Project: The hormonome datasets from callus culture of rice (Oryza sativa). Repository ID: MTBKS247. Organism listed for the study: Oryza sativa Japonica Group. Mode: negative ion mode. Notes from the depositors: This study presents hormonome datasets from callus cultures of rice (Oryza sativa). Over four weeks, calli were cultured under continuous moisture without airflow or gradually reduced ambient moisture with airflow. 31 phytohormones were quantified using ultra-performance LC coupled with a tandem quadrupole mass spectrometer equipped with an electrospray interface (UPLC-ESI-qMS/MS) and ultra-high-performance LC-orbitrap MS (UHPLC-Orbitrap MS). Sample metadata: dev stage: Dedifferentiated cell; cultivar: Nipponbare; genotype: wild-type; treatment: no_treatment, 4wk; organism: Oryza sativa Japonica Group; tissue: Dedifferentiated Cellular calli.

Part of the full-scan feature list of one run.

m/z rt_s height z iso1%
333.219 1024 2.7e3 - -
333.111 1025 1.9e3 - -
333.183 1025 7.5e3 - -
333.208 1028 2.4e3 - -
333.147 1029 7.6e3 - -
331.167 1029 4.7e3 - -
333.208 1032 1.7e3 - -
333.172 1032 1.2e4 - -
333.219 1033 2.1e3 - -
331.120 1034 7.3e3 - -
333.256 1036 1.8e4 - -
331.249 1036 6.7e5 - -
331.141 1038 1.3e4 - -
331.168 1038 6.0e3 - -
331.000 1039 1.2e4 - -
333.229 1039 5.6e3 - -
333.023 1039 1.6e3 - -
333.099 1041 1.5e3 - -
331.141 1042 1.4e4 - -
331.000 1045 1.4e4 - -
333.120 1046 4.3e3 - -
333.183 1046 2.4e3 - -
333.031 1047 4.5e3 - -
333.219 1048 5.5e3 - -
333.245 1050 8.6e4 - -
331.240 1050 1.1e7 - -
331.000 1051 1.7e4 - -
331.141 1051 2.2e4 - -
333.138 1052 1.6e4 - -
331.159 1055 1.1e4 - -
333.192 1055 5.8e4 - -
333.156 1055 8.1e3 - -
331.104 1057 5.4e3 - -
333.077 1058 1.1e4 - -
331.062 1058 8.3e3 - -
331.256 1061 3.3e4 - -
331.260 1062 4.4e4 - -
331.223 1062 3.7e4 - -
331.266 1062 1.6e4 - -
333.207 1062 1.5e3 - -
333.229 1067 2.4e3 - -
331.141 1069 1.2e4 - -
331.223 1069 1.9e4 - -
333.182 1072 3.9e3 - -
331.177 1073 1.1e5 - -
331.000 1076 1.5e4 - -
333.050 1076 1.5e3 - -
331.121 1076 3.4e3 - -
331.192 1078 1.9e3 - -
331.062 1078 1.4e4 - -
331.053 1079 3.8e3 - -
331.204 1079 3.5e3 - -
331.095 1080 1.8e3 - -
333.168 1080 1.8e6 - -
333.219 1082 4.6e3 - -
331.192 1083 2.2e3 - -
333.229 1083 2.9e3 - -
333.050 1083 2.6e3 - -
331.131 1085 1.5e3 - -
333.111 1086 1.7e3 - -
331.121 1088 3.5e3 - -
333.101 1088 4.0e3 - -
331.192 1089 2.7e3 - -
333.256 1091 7.9e3 - -
331.249 1092 3.0e5 - -
333.207 1093 5.2e3 - -
333.050 1094 1.6e3 - -
331.177 1095 7.7e4 - -
333.120 1095 4.1e3 - -
333.075 1095 2.1e3 - -
331.122 1099 6.0e3 - -
331.168 1099 2.4e3 - -
333.111 1100 1.4e3 - -
333.156 1101 6.7e3 - -
333.229 1102 5.2e3 - -
331.156 1102 1.4e4 - -
333.183 1102 3.1e3 - -
333.111 1102 1.6e3 - -
333.077 1104 1.5e3 - -
331.203 1104 6.8e3 - -
331.192 1106 2.1e3 - -
331.131 1107 2.9e3 - -
333.208 1108 1.8e3 - -
330.984 1109 1.4e3 - -
328.158 1111 3.2e3 - -
322.130 1113 6.6e4 - -
328.222 1115 1.2e6 - -
322.094 1115 1.1e3 - -
328.122 1117 3.5e3 - -
328.205 1117 4.8e3 - -
328.177 1119 9.6e3 - -
322.139 1121 1.3e3 - -
328.248 1123 2.9e3 - -
322.194 1124 2.5e3 - -
322.094 1126 1.3e3 - -
322.130 1127 4.2e4 - -
328.140 1128 5.2e3 - -
328.168 1128 1.7e3 - -
322.166 1129 1.5e4 - -
328.241 1130 4.5e3 - -
